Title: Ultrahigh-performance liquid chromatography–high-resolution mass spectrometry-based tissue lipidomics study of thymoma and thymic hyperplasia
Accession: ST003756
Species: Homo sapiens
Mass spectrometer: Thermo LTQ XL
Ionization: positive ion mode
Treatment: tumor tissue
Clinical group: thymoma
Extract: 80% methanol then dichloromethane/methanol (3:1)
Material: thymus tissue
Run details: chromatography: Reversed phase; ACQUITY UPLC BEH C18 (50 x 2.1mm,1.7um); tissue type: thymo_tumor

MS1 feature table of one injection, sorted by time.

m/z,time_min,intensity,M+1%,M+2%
816.572,1.73,1.5e4,49,-
461.188,1.73,7.7e3,24,-
450.377,1.73,6.1e3,-,-
540.423,1.73,5.5e3,-,-
409.413,1.73,5.2e3,-,-
447.324,1.74,3.0e4,12,-
387.267,1.74,1.1e4,14,-
301.321,1.74,8.5e3,-,-
850.613,1.74,6.9e3,47,-
488.392,1.74,6.4e3,-,-
657.558,1.74,5.0e3,-,-
593.440,1.76,1.8e4,88,-
151.096,1.76,9.8e3,-,-
122.096,1.76,7.8e3,-,-
332.291,1.78,4.3e3,-,-
619.612,1.80,7.3e4,32,4
327.336,1.80,2.3e4,14,-
125.986,1.80,1.5e4,-,-
355.367,1.80,9.8e3,19,-
308.279,1.80,5.5e3,-,-
413.264,1.80,4.7e3,-,-
1124.820,1.80,4.4e3,63,-
128.070,1.80,4.4e3,-,-
425.304,1.82,2.1e4,21,-
571.427,1.82,1.7e4,58,-
465.403,1.82,6.1e3,39,-
556.169,1.82,5.2e3,-,-
522.202,1.84,2.1e4,28,17
456.457,1.84,9.6e3,33,-
456.411,1.84,5.5e3,-,-
473.339,1.84,4.4e3,-,-
1080.795,1.85,4.8e3,64,-
549.414,1.87,1.5e4,58,-
459.413,1.87,6.9e3,-,-
121.122,1.89,5.6e4,-,-
527.400,1.91,1.3e4,64,-
196.825,1.91,7.1e3,-,-
198.710,1.91,4.1e3,-,-
645.627,1.93,4.7e4,35,10
1036.768,1.93,6.4e3,78,-
536.369,1.93,5.1e3,-,-
416.372,1.94,7.8e3,-,-
358.307,1.96,1.5e4,-,-
475.282,1.96,9.7e3,19,-
388.341,1.96,7.4e3,-,-
371.314,1.96,7.3e3,-,-
367.334,1.96,5.6e3,-,-
747.590,1.98,7.6e4,33,7
763.562,1.98,2.0e4,50,11
443.266,1.98,1.7e4,15,-
505.388,1.98,7.5e3,85,-
992.742,1.98,7.4e3,65,23
857.548,1.98,7.4e3,-,-
341.304,1.98,5.3e3,-,-
429.278,2.00,7.9e4,13,-
123.055,2.00,4.5e4,-,-
376.341,2.00,3.7e4,14,-
381.296,2.00,2.4e4,12,-
563.256,2.00,1.4e4,21,-
746.592,2.00,1.1e4,-,-
739.603,2.00,8.0e3,-,-
809.566,2.00,6.1e3,51,-
605.303,2.00,4.9e3,-,-
473.303,2.00,4.6e3,-,-
236.167,2.00,4.2e3,-,-
489.335,2.02,5.1e4,17,-
814.556,2.02,2.0e4,38,9
856.566,2.02,1.5e4,57,-
858.582,2.02,9.6e3,45,-
801.573,2.02,8.9e3,42,-
359.314,2.02,6.0e3,-,-
788.675,2.02,5.6e3,51,-
158.117,2.02,5.2e3,-,-
769.669,2.03,2.3e4,-,-
368.424,2.03,2.3e4,23,-
196.823,2.03,5.7e3,-,-
497.264,2.03,5.6e3,30,-
504.404,2.07,1.2e4,22,-
948.715,2.07,9.2e3,50,-
483.375,2.07,6.7e3,51,-
713.544,2.07,6.3e3,51,-
518.170,2.09,6.4e3,-,-
904.689,2.13,1.2e4,44,15
478.176,2.13,4.8e3,-,-
111.091,2.14,3.9e4,4,-
860.663,2.20,1.2e4,40,16
143.154,2.20,1.0e4,-,-
196.825,2.24,5.6e3,-,-
113.070,2.24,5.6e3,-,-
566.174,2.28,5.9e4,28,12
816.637,2.28,1.1e4,52,-
521.115,2.28,8.5e3,22,30
531.348,2.28,4.6e3,-,-
141.113,2.30,1.6e4,-,-
534.368,2.32,5.0e3,27,-
196.828,2.32,4.7e3,-,-
382.286,2.34,4.5e4,18,-
660.424,2.34,2.6e4,38,7
632.392,2.34,2.0e4,41,7
504.358,2.34,1.1e4,27,-
381.277,2.34,6.3e3,-,-
311.013,2.37,7.4e4,-,-
730.242,2.37,2.0e4,43,26
772.611,2.37,1.2e4,48,-
151.061,2.37,6.2e3,-,-
702.212,2.39,4.4e4,46,30
324.216,2.39,2.8e4,-,-
550.142,2.39,8.7e3,37,18
196.824,2.39,5.0e3,-,-
123.091,2.39,4.9e3,-,-
138.054,2.41,9.3e3,-,-
172.133,2.41,8.3e3,-,-
116.143,2.43,3.2e4,-,-
103.122,2.43,2.4e4,-,-
110.059,2.43,1.7e4,-,-
194.117,2.43,6.3e3,-,-
139.122,2.45,1.6e4,-,-
113.107,2.47,5.7e4,-,-
144.101,2.47,1.5e4,-,-
728.585,2.47,1.3e4,32,9
196.154,2.47,6.6e3,-,-
125.107,2.49,2.8e4,-,-
126.054,2.49,1.1e4,-,-
221.060,2.49,9.4e3,-,-
109.075,2.49,7.7e3,-,-
184.180,2.49,6.2e3,-,-
267.982,2.51,1.5e4,-,-
168.123,2.51,1.2e4,-,-
125.070,2.51,5.7e3,-,-
196.821,2.51,5.2e3,-,-
684.559,2.58,1.1e4,49,15
129.102,2.58,4.2e3,-,-
196.816,2.60,5.2e3,-,-
283.018,2.60,4.9e3,-,-
378.999,2.60,4.2e3,-,-
145.169,2.62,6.7e4,-,-
429.404,2.62,2.9e4,15,-
384.934,2.62,8.4e3,-,-
788.540,2.62,7.2e3,49,-
112.075,2.62,7.2e3,-,-
791.559,2.62,6.9e3,-,-
544.454,2.62,5.7e3,-,-
446.369,2.62,4.7e3,-,-
528.497,2.64,8.0e4,21,3
150.112,2.64,6.4e3,-,-
141.138,2.64,5.6e3,-,-
134.986,2.66,8.2e3,-,-
294.981,2.66,7.4e3,-,-
144.981,2.66,4.5e3,-,-
445.366,2.68,2.0e4,-,-
790.556,2.68,1.9e4,-,-
640.533,2.68,1.2e4,32,-
250.956,2.70,5.5e4,-,-
117.138,2.70,4.7e4,-,-
265.007,2.70,1.2e4,-,-
516.423,2.72,1.4e4,26,-
834.582,2.72,1.0e4,55,-
116.106,2.74,1.3e4,-,-
479.491,2.74,8.2e3,33,-
464.371,2.74,4.9e3,-,-
774.562,2.76,5.5e4,36,9
240.180,2.76,7.3e3,-,-
187.126,2.76,6.0e3,-,-
145.169,2.78,7.2e4,-,-
113.107,2.78,5.5e4,-,-
115.122,2.78,5.2e4,-,-
382.285,2.78,2.2e4,23,-
381.277,2.78,2.1e4,-,-
596.507,2.78,1.0e4,36,-
410.361,2.78,5.1e3,-,-
194.060,2.78,4.9e3,-,-
684.200,2.78,4.6e3,-,-
772.546,2.81,4.3e4,37,-
196.818,2.83,8.5e3,-,-
273.493,2.87,9.0e3,-,-
796.543,2.87,6.8e3,49,-
454.308,2.87,6.3e3,-,-
676.772,2.87,4.4e3,-,-
675.748,2.88,1.5e4,41,-
429.339,2.88,6.4e3,-,-
966.008,2.88,4.2e3,-,-
1029.907,2.90,4.9e4,50,18
649.659,2.90,2.8e4,42,-
339.353,2.90,1.2e4,-,-
339.332,2.90,1.0e4,-,-
676.733,2.90,1.0e4,-,-
198.714,2.90,9.0e3,-,-
805.692,2.90,7.8e3,64,-
677.663,2.90,7.6e3,-,-
502.314,2.90,6.8e3,-,-
508.353,2.90,6.6e3,-,-
312.325,2.90,6.0e3,-,-
675.434,2.90,5.0e3,100,-
1163.891,2.90,4.3e3,-,-
675.415,2.90,4.2e3,86,-
777.699,2.92,5.5e4,41,9
763.646,2.92,2.0e4,32,-
105.042,2.92,1.8e4,-,-
196.819,2.92,1.4e4,-,-
168.921,2.92,1.4e4,-,-
